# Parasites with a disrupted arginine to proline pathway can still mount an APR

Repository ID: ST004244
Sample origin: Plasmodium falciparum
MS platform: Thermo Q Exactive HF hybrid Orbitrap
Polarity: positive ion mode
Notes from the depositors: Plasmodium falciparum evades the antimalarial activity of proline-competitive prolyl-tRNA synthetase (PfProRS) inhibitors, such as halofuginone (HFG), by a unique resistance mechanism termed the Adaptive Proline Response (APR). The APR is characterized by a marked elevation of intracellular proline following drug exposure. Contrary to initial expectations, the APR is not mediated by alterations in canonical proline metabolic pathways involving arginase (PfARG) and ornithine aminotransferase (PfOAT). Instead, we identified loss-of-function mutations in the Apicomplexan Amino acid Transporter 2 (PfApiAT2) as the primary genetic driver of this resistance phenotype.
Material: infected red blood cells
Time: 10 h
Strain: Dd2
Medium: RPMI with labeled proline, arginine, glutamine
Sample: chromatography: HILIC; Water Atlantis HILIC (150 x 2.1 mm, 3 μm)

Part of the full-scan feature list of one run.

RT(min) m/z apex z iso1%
5.28 137.046 4.3e6 - -
5.29 214.089 2.5e7 - -
5.29 198.185 4.2e6 - -
5.32 198.185 4.3e6 - -
5.32 137.046 3.9e6 - -
5.32 124.087 4.5e6 - -
5.34 214.089 2.8e7 - -
5.35 198.185 4.4e6 - -
5.37 214.089 2.9e7 - -
5.39 198.185 4.6e6 - -
5.41 124.087 4.4e6 - -
5.45 198.185 4.9e6 - -
5.52 214.089 2.9e7 - -
5.55 198.185 4.9e6 - -
5.56 152.056 1.3e7 - -
5.58 752.556 9.1e6 1 49
5.58 152.056 2.1e7 - -
5.61 152.056 2.3e7 1 6
5.62 768.551 6.1e6 1 50
5.63 766.535 7.0e6 1 53
5.63 764.520 4.0e6 1 47
5.64 198.185 4.2e6 - -
5.65 740.521 1.1e7 1 47
5.65 738.505 5.1e6 1 46
5.67 744.552 1.3e7 1 47
5.67 198.185 4.2e6 - -
5.68 742.536 8.4e6 1 47
5.68 746.568 6.2e6 1 47
5.70 214.089 2.5e7 - -
5.71 198.185 4.0e6 1 13
5.72 718.536 2.6e7 1 43
5.72 716.521 1.3e7 1 43
5.73 714.505 6.3e6 1 42
5.75 690.505 5.5e6 1 39
5.75 198.185 4.1e6 - -
5.82 198.185 4.6e6 - -
5.84 214.089 2.6e7 - -
5.87 198.185 5.1e6 - -
5.87 316.320 5.7e6 1 20
5.91 214.089 3.1e7 - -
5.96 288.289 2.9e7 1 18
5.98 186.221 1.7e7 1 16
5.98 130.159 1.6e7 - -
6.00 131.162 4.3e6 - -
6.01 214.089 2.6e7 - -
6.01 130.159 8.2e7 - -
6.02 186.221 5.5e7 1 13
6.02 130.159 1.1e8 1 9
6.02 198.185 5.4e6 1 1
6.04 316.320 4.5e6 1 19
6.06 187.225 4.6e6 - -
6.08 112.050 6.1e6 - -
6.08 198.185 5.1e6 - -
6.10 244.092 6.4e6 1 11
6.10 198.185 5.2e6 - -
6.10 112.050 8.4e6 1 5
6.11 244.092 5.3e6 1 14
6.12 530.287 4.7e6 1 27
6.20 112.050 7.2e6 - -
6.20 130.159 1.2e7 1 9
6.21 112.050 9.0e6 1 4
6.28 214.089 2.8e7 - -
6.29 130.159 4.7e6 - -
6.56 124.087 3.8e6 - -
6.58 195.036 4.4e6 1 7
6.60 124.087 4.1e6 1 7
6.62 124.087 3.8e6 - -
6.63 186.221 1.1e7 - -
6.65 214.089 2.2e7 - -
6.71 782.567 3.1e7 1 46
6.71 780.551 1.0e7 1 50
6.73 788.612 9.2e7 1 44
6.73 786.597 8.0e7 1 47
6.74 790.619 1.0e7 1 18
6.75 784.582 3.4e7 1 49
6.76 774.598 1.6e7 1 49
6.76 772.582 5.6e6 1 46
6.77 763.591 4.6e6 1 13
6.79 84.508 6.8e6 - -
6.79 84.509 4.2e6 - -
6.80 760.581 2.6e8 1 45
6.80 758.567 6.9e7 1 47
6.80 84.508 7.7e6 - -
6.82 746.568 2.1e7 1 44
6.82 756.551 1.4e7 1 47
6.82 763.600 4.0e6 1 29
6.83 732.552 6.1e7 1 46
6.84 734.567 8.8e7 1 44
6.84 730.537 9.2e6 1 44
6.85 720.552 9.0e6 1 43
6.87 214.089 2.0e7 - -
6.87 704.520 7.5e6 1 40
6.87 706.536 1.7e7 1 45
6.89 186.221 7.0e6 1 12
6.90 174.136 6.5e6 1 13
6.93 128.131 8.0e6 1 8
6.94 173.130 4.3e6 1 6
6.94 198.185 4.1e6 - -
6.94 174.136 4.2e7 1 10
6.94 128.131 7.9e6 1 8
6.95 128.131 6.8e6 - -
6.98 214.089 2.3e7 - -
6.99 198.185 4.3e6 1 15
7.02 214.089 2.4e7 - -
7.03 186.221 6.4e6 - -
7.05 186.221 6.2e6 - -
7.06 622.443 6.9e6 1 36
7.06 186.221 6.6e6 - -
7.09 214.089 2.0e7 - -
7.13 214.089 1.9e7 - -
7.15 198.185 3.9e6 1 0
7.16 132.102 3.9e6 - -
7.18 198.185 4.1e6 - -
7.21 214.089 2.0e7 - -
7.23 214.089 1.8e7 - -
7.24 74.096 4.4e6 1 5
7.25 186.221 6.7e6 1 13
7.25 74.096 4.8e6 1 5
7.25 650.438 5.7e6 1 34
7.25 198.185 3.9e6 - -
7.28 74.096 4.7e6 - -
7.30 198.185 4.2e6 - -
7.31 186.221 6.6e6 1 13
7.34 186.221 5.8e6 - -
7.35 214.089 2.2e7 - -
7.36 703.572 3.2e7 1 44
7.36 725.555 6.4e6 1 46
7.36 186.221 6.0e6 - -
7.36 198.185 3.9e6 - -
7.39 186.221 6.5e6 1 0
7.40 214.089 2.3e7 - -
7.42 90.976 3.6e7 - -
7.42 90.976 5.9e7 - -
7.44 90.976 1.1e8 - -
7.45 226.951 3.4e8 1 4
7.46 236.071 5.5e6 1 12
7.46 90.976 1.2e8 - -
7.46 294.938 2.7e7 - -
7.47 226.951 3.8e8 1 4
7.47 158.964 8.4e7 1 2
7.47 430.912 7.1e7 1 7
7.47 362.925 6.8e7 1 6
7.47 498.900 4.0e7 - -
7.47 566.887 2.7e7 1 9
7.47 634.874 2.0e7 1 11
7.47 702.861 1.6e7 1 12
7.47 770.848 1.3e7 - -
7.47 90.976 1.1e8 1 0
7.48 90.976 1.2e8 1 0
7.50 228.955 4.4e6 1 4
7.51 227.954 1.3e7 - -
7.51 294.938 2.6e7 1 5
7.52 90.976 1.0e8 - -
7.53 227.954 1.1e7 - -
7.54 90.976 7.9e7 - -
7.55 90.976 9.3e7 - -
7.58 90.976 4.4e7 - -
7.59 90.976 4.4e7 - -
7.61 90.976 3.7e7 - -
7.61 126.136 4.7e6 - -
7.63 142.948 1.0e7 - -
7.63 232.917 6.2e6 - -
7.63 170.100 5.2e6 1 6
7.63 126.136 7.9e6 1 5
7.64 158.964 1.7e7 - -
7.65 322.886 6.1e6 - -
7.66 214.089 2.3e7 - -
7.66 198.185 3.9e6 - -
7.67 164.930 3.5e7 1 0
7.67 232.917 1.2e7 1 2
7.67 254.899 5.9e6 1 2
7.67 262.906 8.2e6 - -
7.67 284.888 5.8e6 - -
7.68 142.948 3.7e7 - -
7.68 300.904 6.3e6 - -
7.68 374.857 3.8e6 - -
7.71 142.948 3.0e7 - -
7.72 90.976 1.8e7 - -
7.72 186.221 7.9e6 - -
7.73 254.899 4.0e6 - -
7.74 198.185 3.9e6 - -
7.75 108.084 6.4e6 - -
7.78 142.948 1.4e7 - -
7.79 90.976 8.0e6 - -
7.79 214.089 2.6e7 - -
7.80 242.925 8.7e6 - -
7.81 242.925 1.0e7 1 3
7.81 180.904 6.8e6 - -
7.81 153.077 6.9e6 - -
7.82 122.925 1.4e7 - -
7.82 90.976 4.4e6 - -
7.82 274.873 4.7e6 - -
7.84 122.925 1.7e7 1 1
7.84 258.899 8.4e6 1 3
7.84 274.873 5.3e6 1 4
7.84 196.878 5.3e6 - -
7.85 122.925 1.2e7 1 2
7.88 548.311 3.8e6 1 27
7.88 510.355 4.9e6 1 28
7.88 104.107 4.4e6 1 5
7.90 122.925 5.6e6 - -
7.92 198.185 4.1e6 - -
7.93 226.951 3.9e6 - -
7.93 142.948 4.5e6 - -
7.95 198.185 4.0e6 - -
7.97 198.185 4.1e6 - -
7.98 214.089 2.3e7 - -
8.02 198.185 4.3e6 1 1
8.05 239.105 1.1e7 - -
8.07 315.017 6.4e6 1 8
8.08 299.043 1.4e7 1 10
8.09 283.069 2.2e7 1 9
8.10 521.168 8.6e6 - -
8.11 239.105 5.6e8 1 9
8.11 261.087 1.8e8 1 9
8.11 277.061 1.0e8 1 9
8.11 499.186 3.8e7 1 18
8.11 477.204 3.4e7 1 16
8.11 515.160 9.0e6 1 16
8.11 240.105 3.8e6 - -
8.12 737.284 5.2e6 1 33
8.17 198.185 4.8e6 - -
8.17 315.017 4.7e6 1 9
8.22 124.087 4.8e6 - -
8.26 116.071 4.2e6 - -
8.27 124.087 8.1e6 - -
8.28 116.071 1.2e7 - -
8.30 116.071 1.6e7 1 6
8.30 124.087 8.7e6 - -
8.32 192.123 4.1e6 1 9
8.35 124.087 9.8e6 1 7
8.35 247.166 7.0e7 1 13
8.35 198.185 5.0e6 - -
8.37 124.087 9.6e6 - -
8.42 104.107 2.6e7 1 7
8.42 124.087 6.9e6 - -
8.42 104.107 3.4e7 1 5
8.44 105.110 5.3e6 - -
8.46 105.110 8.6e6 1 4
8.46 104.107 1.6e8 1 0
8.46 105.110 9.1e6 1 2
8.50 104.107 1.3e8 - -
8.51 105.110 4.5e6 - -
8.51 132.077 5.9e6 1 5
8.55 104.107 2.5e7 - -
8.60 104.107 9.6e6 - -
8.60 186.221 1.0e7 - -
8.60 198.185 5.1e6 - -
8.65 104.107 5.9e6 - -
8.72 198.185 4.7e6 - -
8.76 151.035 5.1e6 - -
8.78 151.035 7.1e6 - -
8.79 198.185 4.9e6 1 12
8.80 110.009 3.8e6 1 12
8.80 151.035 7.4e6 1 12
8.85 186.221 1.0e7 1 14
8.85 204.123 6.3e6 1 0
8.89 151.035 4.7e6 - -
8.98 118.086 6.2e6 - -
8.99 125.986 1.0e7 1 3
9.02 118.086 9.5e6 - -
9.02 162.112 6.8e6 1 8
9.02 125.986 9.5e6 - -
9.03 118.086 1.0e7 - -
9.05 125.986 9.9e6 - -
9.05 167.013 4.6e6 - -
9.06 125.986 9.2e6 - -
9.06 214.089 3.5e7 - -
9.07 118.086 1.4e7 - -
9.07 198.185 5.0e6 - -
9.08 118.086 1.4e7 - -
9.10 118.086 1.4e7 - -
9.10 131.118 9.0e6 1 7
9.12 131.118 9.4e6 1 0
9.13 125.986 9.5e6 - -
9.14 118.086 1.9e7 - -
9.15 125.986 8.5e6 - -
9.16 186.221 1.1e7 1 13
9.16 125.986 9.2e6 - -
9.20 118.086 1.2e7 - -
9.20 125.986 7.7e6 - -
9.23 125.986 7.6e6 - -
9.24 118.086 5.2e6 1 9
9.24 125.986 6.6e6 - -
9.25 118.086 4.7e6 - -
9.26 198.185 5.0e6 - -
9.28 125.986 6.5e6 - -
9.30 157.170 4.5e6 1 0
9.31 118.086 3.8e6 - -
9.32 157.170 4.6e6 1 11
9.32 198.185 5.2e6 1 11
9.34 125.986 5.6e6 - -
9.34 177.119 1.3e8 1 0
9.37 177.119 1.4e8 1 6
9.37 175.119 2.2e7 1 17
9.37 186.221 1.1e7 1 13
9.37 125.986 5.8e6 - -
9.41 198.185 5.1e6 - -
9.42 118.071 5.8e6 - -
9.42 135.097 1.3e7 - -
9.42 116.071 4.8e6 1 11
9.42 117.087 4.2e6 1 4
9.44 118.071 3.7e7 - -
9.45 133.097 2.3e7 1 13
9.46 135.097 7.4e7 1 4
9.46 133.097 3.4e7 1 9
9.46 117.087 1.8e7 1 4
9.46 157.079 4.2e6 1 6
9.46 118.071 5.5e7 1 4
9.46 115.087 8.4e6 - -
9.47 133.097 3.1e7 1 10
9.47 117.074 5.4e6 1 3
9.47 117.087 1.6e7 1 4
9.48 118.071 4.8e7 1 4
9.48 116.071 2.7e7 - -
9.49 135.097 7.0e7 - -
9.49 157.079 4.7e6 1 4
9.49 135.097 6.1e7 - -
9.49 116.071 2.4e7 - -
9.50 72.081 7.5e6 1 9
9.50 89.107 4.8e6 - -
9.50 125.986 3.8e6 - -
9.50 72.081 1.2e7 1 6
9.51 72.081 1.5e7 1 5
9.52 118.071 2.9e7 - -
9.52 89.107 1.3e7 - -
9.52 135.097 3.8e7 - -
9.52 72.081 2.1e7 - -
9.53 147.113 5.2e7 - -
9.53 72.081 2.8e7 1 5
9.53 130.086 1.6e7 1 3
9.53 84.081 4.0e6 - -
9.54 72.081 3.1e7 1 5
9.54 175.119 4.1e6 - -
9.55 72.081 3.0e7 1 5
9.55 147.112 1.9e8 - -
9.55 89.107 1.3e7 - -
9.56 130.086 6.7e7 - -
9.57 84.081 1.3e7 1 6
9.57 118.071 1.4e7 - -
9.58 191.076 5.3e6 1 6
9.58 129.102 4.7e6 1 7
9.59 147.112 2.5e8 1 0
9.59 130.086 8.0e7 1 0
9.59 72.081 2.7e7 - -
9.59 169.094 2.4e7 1 7
9.59 148.116 1.7e7 1 3
9.59 116.071 7.3e6 - -
9.59 131.089 5.3e6 1 4
9.59 175.119 4.0e6 - -
9.59 84.081 1.5e7 - -
9.59 89.107 9.2e6 - -
9.60 147.112 2.2e8 - -
9.60 84.081 1.1e7 - -
9.61 72.081 1.6e7 1 6
9.61 214.089 4.1e7 - -
9.62 118.071 8.8e6 - -
9.62 116.071 4.5e6 - -
9.63 72.081 1.5e7 - -
9.64 72.081 1.3e7 - -
9.65 130.086 2.9e7 1 0
9.65 135.097 1.1e7 - -
9.65 133.097 4.8e6 - -
9.66 89.107 5.6e6 - -
9.66 72.081 1.3e7 - -
9.67 72.081 1.0e7 - -
9.68 72.081 9.8e6 - -
9.70 147.113 2.2e7 - -
9.72 72.081 7.0e6 - -
9.73 72.081 6.8e6 - -
9.78 72.081 5.9e6 - -
9.80 147.113 4.4e6 - -
9.82 122.071 8.7e6 1 7
9.83 265.111 5.3e7 1 13
9.83 72.081 4.9e6 - -
9.84 122.071 8.5e6 - -
9.90 188.175 5.1e6 - -
9.91 198.185 5.4e6 - -
9.92 186.221 1.2e7 1 12
9.92 188.176 6.2e6 1 11
9.94 203.150 1.3e7 1 0
9.97 188.176 6.0e6 1 10
10.10 214.089 3.3e7 - -
10.40 198.185 5.2e6 1 13
10.51 214.089 3.3e7 - -
10.53 186.221 1.0e7 - -
10.58 186.221 1.1e7 1 13
10.59 214.089 3.2e7 - -
10.63 146.165 2.0e7 1 11
10.64 258.109 4.5e6 1 9
10.65 129.139 4.1e6 - -
10.66 146.165 8.5e7 - -
10.66 198.185 5.2e6 - -
10.67 129.139 6.1e6 - -
10.69 146.165 1.0e8 - -
10.71 147.168 8.8e6 - -
10.71 129.139 6.6e6 1 8
10.77 147.168 8.3e6 - -
10.78 129.139 6.4e6 - -
10.78 196.169 4.0e6 - -
